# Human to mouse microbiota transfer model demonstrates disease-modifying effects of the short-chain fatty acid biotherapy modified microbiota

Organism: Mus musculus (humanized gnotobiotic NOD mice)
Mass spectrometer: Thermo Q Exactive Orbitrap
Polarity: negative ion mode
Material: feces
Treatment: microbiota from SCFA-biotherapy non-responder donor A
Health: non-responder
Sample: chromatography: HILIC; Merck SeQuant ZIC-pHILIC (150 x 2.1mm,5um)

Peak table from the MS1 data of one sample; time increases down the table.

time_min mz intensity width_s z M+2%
10.02 201.1131 1.5e6 45 - -
10.02 122.0660 8.0e5 14 - -
10.02 564.1426 5.0e5 26 - -
10.02 209.9958 3.4e5 14 - -
10.02 236.0857 3.3e5 32 - -
10.02 268.9712 2.9e5 30 - -
10.02 412.0550 2.6e5 5 - -
10.02 283.1180 2.6e5 25 - -
10.02 330.6154 2.5e5 15 - -
10.02 123.0562 2.3e5 17 - -
10.04 513.0907 3.6e5 13 - -
10.04 391.1227 3.6e5 7 - -
10.04 465.1509 3.4e5 32 - -
10.04 90.0276 2.8e5 20 - -
10.04 219.1753 2.6e5 22 - -
10.04 159.0662 2.4e5 10 - -
10.05 228.9785 1.9e6 15 - -
10.05 198.0771 1.9e6 21 - -
10.05 659.3326 6.1e5 16 1 -
10.05 339.1194 3.6e5 31 - -
10.05 248.0572 3.5e5 26 - -
10.05 174.0408 3.1e5 20 - -
10.05 429.1030 2.5e5 23 - -
10.05 268.0587 2.3e5 13 - -
10.07 563.1397 1.5e6 31 - -
10.07 331.1024 9.1e5 30 - -
10.07 284.0772 5.9e5 57 - -
10.07 87.0087 4.5e5 32 - -
10.07 100.0529 4.4e5 12 - -
10.07 374.1450 2.7e5 13 - -
10.08 207.0171 5.9e5 17 - -
10.08 453.1012 4.3e5 16 - -
10.08 537.1237 3.5e5 29 - -
10.08 298.1119 2.3e5 9 - -
10.10 173.0818 1.0e6 54 - -
10.10 243.0984 3.3e5 55 - -
10.10 394.1135 3.0e5 10 - -
10.11 149.0719 6.9e5 16 - -
10.11 207.0281 5.0e5 6 - -
10.11 400.1245 3.3e5 47 - -
10.11 206.9702 3.2e5 20 - -
10.11 222.0994 3.1e5 20 - -
10.11 413.1566 3.0e5 27 - -
10.11 354.0597 2.9e5 15 - -
10.11 301.0555 2.3e5 8 - -
10.11 381.1301 2.3e5 11 - -
10.13 319.1029 3.0e5 27 - -
10.13 238.0831 2.6e5 5 - -
10.14 244.0823 1.4e6 84 - -
10.14 276.0731 4.8e5 20 - -
10.14 257.1144 3.7e5 36 - -
10.14 387.1402 3.4e5 11 - -
10.16 347.0964 3.3e5 38 - -
10.16 116.0352 3.0e5 47 - -
10.16 309.1007 2.7e5 11 - -
10.17 141.0193 6.5e5 18 - -
10.17 237.0402 3.5e5 19 - -
10.19 135.0311 2.5e6 14 - -
10.19 181.0503 8.5e5 18 - -
10.19 380.0968 2.5e5 22 - -
10.19 162.0559 2.4e5 14 - -
10.20 157.0131 4.7e5 12 - -
10.20 266.0894 3.3e5 32 - -
10.20 349.0941 2.8e5 25 - -
10.20 273.0382 2.7e5 7 - -
10.20 350.1359 2.5e5 15 - -
10.22 267.0179 1.4e6 27 - -
10.22 196.0725 1.3e6 29 - -
10.22 110.0358 6.4e5 15 - -
10.22 347.1248 4.7e5 34 - -
10.22 112.0515 4.1e5 15 - -
10.22 223.0821 3.7e5 28 - -
10.22 227.0864 3.5e5 10 - -
10.22 412.1868 2.6e5 13 - -
10.22 411.1381 2.6e5 15 - -
10.22 383.1564 2.5e5 8 - -
10.23 299.1235 4.2e5 14 - -
10.23 280.0833 4.2e5 59 - -
10.23 281.0334 2.7e5 29 - -
10.25 228.0989 1.6e6 36 - -
10.25 213.0238 6.0e5 15 - -
10.25 399.1778 4.0e5 20 - -
10.25 570.1333 3.0e5 11 - -
10.25 177.0669 2.7e5 15 - -
10.26 87.0086 5.7e5 15 - -
10.26 129.0386 3.3e5 23 - -
10.26 213.0074 2.5e5 5 - -
10.28 220.0725 1.5e6 29 - -
10.28 273.1819 9.9e5 15 - -
10.28 288.0815 8.4e5 20 - -
10.28 261.0869 3.2e5 25 - -
10.28 194.0820 3.0e5 18 - -
10.28 377.1071 2.5e5 28 - -
10.29 201.0404 2.2e6 22 - -
10.29 195.0662 3.9e5 15 - -
10.29 283.0645 2.4e5 16 - -
10.31 307.1299 1.1e6 16 - -
10.31 213.0767 5.4e5 30 - -
10.31 306.0919 4.5e5 24 - -
10.31 270.0730 2.9e5 8 - -
